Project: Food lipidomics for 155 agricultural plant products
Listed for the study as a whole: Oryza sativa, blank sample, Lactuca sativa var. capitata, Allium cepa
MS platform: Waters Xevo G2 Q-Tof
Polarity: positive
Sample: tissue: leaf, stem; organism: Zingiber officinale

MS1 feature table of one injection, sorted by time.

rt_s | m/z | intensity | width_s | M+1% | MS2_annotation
28 | 312.2165 | 1.7e3 | 6 | - |
28 | 107.0462 | 1.7e3 | 15 | - |
29 | 277.1787 | 8.4e4 | 10 | 20 | C17H25O3+
29 | 137.0593 | 1.2e4 | 21 | - |
29 | 179.0698 | 8.5e3 | 10 | 9 |
29 | 317.1720 | 3.6e3 | 12 | - |
30 | 141.1270 | 2.8e3 | 8 | 8 |
30 | 385.2008 | 2.2e3 | 10 | 28 |
32 | 177.0906 | 4.7e4 | 12 | 13 | C11H13O2+
32 | 462.2471 | 5.4e3 | 12 | - |
32 | 295.1901 | 2.0e3 | 10 | - |
32 | 345.0936 | 1.8e3 | 7 | - |
33 | 309.2050 | 9.7e3 | 8 | 20 |
33 | 275.1646 | 6.7e3 | 38 | - |
33 | 293.1742 | 2.7e3 | 9 | 16 |
33 | 193.1210 | 2.5e3 | 8 | - |
33 | 326.2329 | 2.2e3 | 9 | 16 |
33 | 370.2207 | 2.1e3 | 8 | - |
35 | 291.1948 | 3.4e4 | 10 | 21 | C18H27O3+
36 | 359.1112 | 4.5e4 | 10 | 22 |
36 | 163.0752 | 3.7e3 | 28 | 16 |
37 | 191.1060 | 2.5e3 | 15 | - |
37 | 273.1855 | 2.1e3 | 13 | 26 |
39 | 354.2275 | 3.2e3 | 10 | - |
39 | 432.2380 | 2.7e3 | 11 | 27 |
40 | 247.1688 | 1.5e4 | 13 | 19 |
40 | 321.2052 | 3.4e3 | 11 | 24 |
41 | 135.1163 | 6.5e3 | 11 | 13 |
41 | 355.1907 | 2.6e3 | 11 | - |
43 | 231.1735 | 1.9e3 | 7 | - |
44 | 307.1900 | 7.3e3 | 12 | 21 |
45 | 368.2429 | 8.2e3 | 10 | - |
45 | 384.2397 | 7.6e3 | 12 | - |
45 | 370.2583 | 4.1e3 | 11 | 23 |
47 | 275.2011 | 3.3e4 | 11 | 21 |
47 | 335.2218 | 1.6e4 | 11 | 24 |
47 | 293.2112 | 5.0e3 | 13 | 19 |
47 | 353.2329 | 3.6e3 | 11 | - |
47 | 375.2163 | 1.7e3 | 10 | 20 |
49 | 267.1869 | 2.5e3 | 9 | - |
50 | 305.2128 | 5.2e3 | 10 | 28 |
50 | 178.0950 | 1.9e3 | 8 | - |
52 | 257.1763 | 3.8e3 | 9 | - |
52 | 279.1963 | 1.8e3 | 7 | 29 |
52 | 121.0683 | 1.8e3 | 8 | - |
53 | 137.1349 | 6.3e3 | 9 | - |
53 | 329.1046 | 3.1e3 | 7 | - |
54 | 273.1860 | 2.2e3 | 17 | 24 |
55 | 163.0781 | 3.6e3 | 12 | - |
55 | 262.1901 | 2.9e3 | 14 | 20 |
56 | 399.2574 | 1.2e4 | 12 | 15 |
56 | 410.2549 | 4.8e3 | 8 | 27 |
58 | 398.2544 | 4.6e4 | 10 | 24 |
58 | 333.2074 | 3.1e3 | 8 | - |
59 | 321.2073 | 4.2e4 | 10 | 23 |
59 | 137.0623 | 3.1e3 | 13 | - |
59 | 403.2116 | 1.8e3 | 8 | - |
60 | 368.2436 | 7.7e3 | 10 | 23 |
62 | 291.1971 | 2.0e4 | 11 | 15 |
62 | 231.1763 | 3.4e3 | 9 | 27 |
63 | 483.2687 | 2.5e3 | 11 | - |
63 | 277.1829 | 2.5e3 | 5 | - |
64 | 259.1923 | 3.0e3 | 10 | - |
65 | 245.1909 | 8.4e3 | 9 | - |
65 | 177.0576 | 2.0e3 | 7 | 9 |
66 | 291.1598 | 1.1e4 | 8 | 18 |
66 | 305.2126 | 6.9e3 | 8 | - |
69 | 151.0768 | 6.0e3 | 10 | 7 |
69 | 121.0665 | 4.2e3 | 11 | - |
69 | 446.2533 | 3.0e3 | 8 | - |
70 | 412.2686 | 2.3e5 | 10 | 25 |
70 | 335.2217 | 1.6e5 | 10 | 23 |
70 | 275.2017 | 4.7e4 | 11 | 21 |
70 | 177.0925 | 1.8e4 | 10 | 13 |
70 | 261.1857 | 1.6e4 | 10 | 16 |
70 | 426.2846 | 6.7e3 | 10 | 26 |
70 | 453.2955 | 6.1e3 | 9 | - |
70 | 417.2232 | 3.1e3 | 9 | 20 |
70 | 369.2071 | 2.3e3 | 7 | - |
72 | 440.2993 | 4.4e3 | 10 | 26 |
74 | 261.1501 | 1.7e3 | 9 | - |
78 | 303.1956 | 8.0e3 | 8 | - |
78 | 149.0250 | 5.7e3 | 11 | - |
78 | 243.1764 | 2.3e3 | 6 | - |
79 | 380.2431 | 5.1e3 | 6 | 22 |
80 | 304.2019 | 2.2e3 | 5 | - |
81 | 177.0921 | 4.8e3 | 6 | 15 |
82 | 333.2425 | 1.9e4 | 6 | 24 |
82 | 467.2797 | 2.8e3 | 5 | - |
89 | 371.2593 | 2.0e3 | 7 | - |
89 | 359.2560 | 3.5e3 | 5 | - |
89 | 377.2687 | 2.8e3 | 5 | - |
89 | 353.2525 | 1.7e3 | 6 | - |
93 | 305.2111 | 1.3e5 | 6 | 22 |
93 | 382.2584 | 9.6e4 | 6 | 24 | C21H36NO5+
93 | 245.1905 | 3.2e4 | 6 | - |
93 | 121.0663 | 6.8e3 | 6 | - |
93 | 396.2721 | 4.1e3 | 8 | - |
93 | 424.3051 | 3.0e3 | 8 | 23 |
93 | 347.2586 | 2.9e3 | 7 | 17 |
95 | 424.3085 | 2.0e3 | 9 | 35 |
96 | 520.3398 | 6.8e3 | 12 | - |
99 | 365.2325 | 2.6e3 | 5 | - |
101 | 333.2437 | 4.0e3 | 7 | - |
102 | 333.2411 | 5.0e3 | 6 | - |
103 | 440.3017 | 4.2e3 | 4 | 27 |
103 | 363.2513 | 1.8e3 | 6 | - |
103 | 391.2849 | 3.1e3 | 5 | 35 |
103 | 363.2576 | 2.1e3 | 4 | 22 |
104 | 397.2728 | 1.8e3 | 4 | - |
104 | 373.2734 | 7.6e3 | 5 | 25 |
104 | 177.0909 | 1.7e3 | 5 | 17 |
105 | 385.2736 | 8.3e3 | 5 | 27 |
105 | 403.2839 | 6.9e3 | 5 | - |
105 | 425.2653 | 2.6e3 | 4 | - |
105 | 355.2629 | 5.4e3 | 5 | - |
105 | 367.2636 | 3.1e3 | 3 | - |
105 | 337.2531 | 2.5e3 | 5 | 29 |
105 | 395.2553 | 2.3e3 | 4 | - |
105 | 191.1803 | 2.2e3 | 5 | 20 |
105 | 163.0764 | 2.0e3 | 5 | - |
106 | 404.2862 | 2.1e3 | 5 | - |
107 | 209.1895 | 2.0e3 | 5 | 23 |
107 | 353.2471 | 4.4e3 | 5 | - |
107 | 436.3059 | 3.4e3 | 4 | 30 |
107 | 359.2582 | 5.7e3 | 5 | - |
108 | 504.3236 | 1.2e4 | 4 | 34 |
108 | 487.2980 | 5.6e3 | 4 | 39 |
108 | 430.2944 | 2.7e3 | 5 | 31 |
108 | 545.3493 | 2.5e3 | 4 | - |
108 | 518.3375 | 1.8e3 | 2 | 26 |
108 | 341.2470 | 1.8e3 | 5 | 38 |
109 | 487.2951 | 7.0e3 | 4 | 31 |
109 | 331.2277 | 2.9e3 | 15 | 25 |
109 | 547.3620 | 2.0e3 | 3 | - |
110 | 329.2481 | 4.2e3 | 4 | 27 |
110 | 277.2157 | 3.2e3 | 2 | - |
112 | 427.2856 | 1.7e3 | 4 | - |
112 | 361.2741 | 2.9e3 | 4 | - |
114 | 344.3514 | 2.5e3 | 4 | - |
115 | 466.3169 | 2.6e3 | 3 | - |
115 | 496.3386 | 5.9e3 | 5 | - |
116 | 497.3412 | 1.8e3 | 5 | 17 |
117 | 399.2887 | 1.0e4 | 4 | 25 |
117 | 417.3000 | 7.5e3 | 4 | 31 |
117 | 177.0912 | 3.6e3 | 4 | 15 |
117 | 381.2784 | 3.4e3 | 3 | - |
117 | 434.3258 | 2.2e3 | 3 | - |
117 | 448.3416 | 2.1e3 | 3 | - |
118 | 331.2264 | 2.8e3 | 16 | - |
118 | 275.2013 | 1.9e3 | 2 | - |
118 | 459.3105 | 2.6e3 | 5 | - |
119 | 474.3200 | 3.1e3 | 4 | 32 |
119 | 375.2653 | 2.3e3 | 4 | 21 |
119 | 441.2987 | 1.7e3 | 3 | - |
120 | 462.3206 | 5.0e3 | 5 | 28 |
120 | 454.3148 | 2.3e3 | 3 | - |
120 | 463.3300 | 1.8e3 | 5 | 47 |
121 | 373.2733 | 3.8e3 | 4 | - |
121 | 450.3215 | 5.5e3 | 3 | 30 |
121 | 433.3041 | 1.7e3 | 2 | - |
122 | 355.2628 | 1.2e4 | 4 | 25 |
122 | 432.3108 | 4.7e3 | 4 | 31 |
123 | 385.2734 | 9.6e3 | 6 | 31 |
123 | 189.1642 | 3.5e3 | 5 | 11 |
123 | 407.2558 | 3.0e3 | 5 | 32 |
123 | 255.1747 | 1.9e3 | 4 | - |
124 | 349.2519 | 4.8e3 | 5 | 32 |
124 | 369.2772 | 2.1e3 | 6 | - |
124 | 215.1797 | 1.7e3 | 4 | 15 |
124 | 367.2630 | 1.0e4 | 4 | 23 |
125 | 343.2627 | 4.5e3 | 3 | 19 |
125 | 361.2743 | 2.8e3 | 3 | 29 |
126 | 504.3277 | 2.7e3 | 5 | 38 |
127 | 402.3928 | 2.8e3 | 4 | - |
128 | 341.2478 | 3.8e3 | 3 | - |
129 | 358.3673 | 1.4e5 | 4 | 26 | C22H48NO2+
129 | 492.3307 | 2.7e3 | 7 | 40 |
131 | 566.3802 | 1.5e5 | 6 | 34 |
131 | 383.3141 | 3.0e3 | 6 | 24 |
133 | 476.3368 | 1.4e4 | 4 | 32 |
133 | 468.3315 | 6.6e3 | 4 | 23 |
133 | 399.2898 | 5.4e3 | 4 | - |
133 | 314.3411 | 3.3e3 | 4 | - |
134 | 347.2229 | 6.1e3 | 5 | 24 |
135 | 347.2197 | 6.1e3 | 9 | 25 |
136 | 247.2051 | 2.4e3 | 5 | - |
137 | 518.3476 | 2.0e3 | 6 | 45 |
138 | 315.2525 | 2.7e4 | 5 | - |
138 | 369.2777 | 2.4e4 | 5 | 28 |
138 | 387.2887 | 1.6e4 | 5 | 32 | C25H39O3+
138 | 351.2685 | 1.1e4 | 5 | 26 |
138 | 409.2726 | 5.5e3 | 5 | 31 |
138 | 255.1741 | 4.8e3 | 5 | - |
138 | 229.1591 | 4.3e3 | 5 | - |
138 | 121.0659 | 3.3e3 | 6 | 10 |
138 | 241.1787 | 2.9e3 | 6 | - |
138 | 191.1788 | 2.8e3 | 6 | - |
138 | 205.1964 | 2.6e3 | 7 | - |
138 | 147.0806 | 2.4e3 | 5 | - |
